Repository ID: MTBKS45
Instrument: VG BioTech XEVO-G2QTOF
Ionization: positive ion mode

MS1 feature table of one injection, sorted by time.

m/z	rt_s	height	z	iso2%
130.968	559	2.8e2	-	-
182.963	559	2.7e2	-	-
158.004	560	2.8e2	-	-
100.509	560	2.6e2	-	-
113.964	560	3.0e2	-	-
182.960	560	2.7e2	-	-
110.520	561	3.3e2	-	-
182.986	561	5.1e2	-	-
113.015	561	3.5e2	-	-
199.987	562	3.1e2	-	-
171.152	562	2.9e2	-	-
130.966	562	2.7e2	-	-
182.963	562	3.1e2	-	-
129.054	562	2.7e2	-	-
112.518	563	6.0e2	-	-
158.002	563	3.1e2	-	-
110.521	563	3.4e2	-	-
182.985	564	4.7e2	-	-
223.989	564	3.3e2	-	-
154.990	564	4.3e2	-	-
143.961	564	3.1e2	-	-
113.016	564	5.5e2	-	-
129.054	564	2.8e2	-	-
113.018	565	3.9e2	-	-
112.516	565	3.6e2	-	-
169.976	565	2.9e2	-	-
186.985	566	2.7e2	-	-
112.519	566	4.0e2	-	-
141.958	566	4.6e2	-	-
171.150	566	2.6e2	-	-
223.985	567	3.0e2	-	-
158.002	567	3.6e2	-	-
141.961	567	2.9e2	-	-
141.983	568	2.6e2	-	-
186.981	569	4.4e2	-	-
110.522	569	4.3e2	-	-
140.996	569	2.9e2	-	-
131.533	569	3.0e2	-	-
130.966	569	3.0e2	-	-
182.987	570	4.2e2	-	-
223.989	570	3.1e2	-	-
186.981	572	4.7e2	-	-
223.987	573	4.4e2	-	-
112.518	573	5.0e2	-	-
130.966	573	2.9e2	-	-
223.990	574	3.5e2	-	-
154.990	574	3.0e2	-	-
182.984	574	4.4e2	-	-
140.995	574	3.5e2	-	-
158.002	574	3.0e2	-	-
112.520	575	5.3e2	-	-
143.959	575	2.8e2	-	-
186.955	577	6.0e2	-	-
140.998	577	2.8e2	-	-
113.018	577	4.5e2	-	-
223.987	577	3.4e2	-	-
141.983	578	2.7e2	-	-
223.990	579	3.8e2	-	-
140.994	579	3.1e2	-	-
171.149	579	2.9e2	-	-
143.960	579	3.2e2	-	-
141.956	580	3.9e2	-	-
186.981	580	3.7e2	-	-
171.149	580	2.7e2	-	-
141.956	581	2.7e2	-	-
186.958	581	5.3e2	-	-
284.917	581	2.7e2	-	-
182.962	582	4.1e2	-	-
143.959	582	2.6e2	-	-
110.521	582	3.3e2	-	-
182.985	582	5.4e2	-	-
182.982	583	3.7e2	-	-
141.985	584	2.9e2	-	-
130.969	584	3.3e2	-	-
110.521	585	2.6e2	-	-
223.986	585	3.4e2	-	-
112.519	585	4.1e2	-	-
186.959	586	3.9e2	-	-
186.980	586	3.7e2	-	-
141.961	586	2.7e2	-	-
182.962	587	4.0e2	-	-
235.169	587	4.5e2	-	-
131.535	587	3.0e2	-	-
182.986	588	4.2e2	-	-
219.174	588	3.4e2	-	-
139.988	588	5.9e2	-	-
235.173	588	3.1e2	-	-
109.521	588	2.8e2	-	-
186.958	588	6.1e2	-	-
158.004	588	3.0e2	-	-
141.984	588	2.6e2	-	-
113.016	589	5.6e2	-	-
199.988	589	2.7e2	-	-
110.521	589	2.7e2	-	-
235.168	589	3.6e2	-	-
141.960	589	3.4e2	-	-
163.112	589	2.7e2	-	-
284.911	589	2.6e2	-	-
235.171	590	5.0e2	-	-
195.996	590	3.2e2	-	-
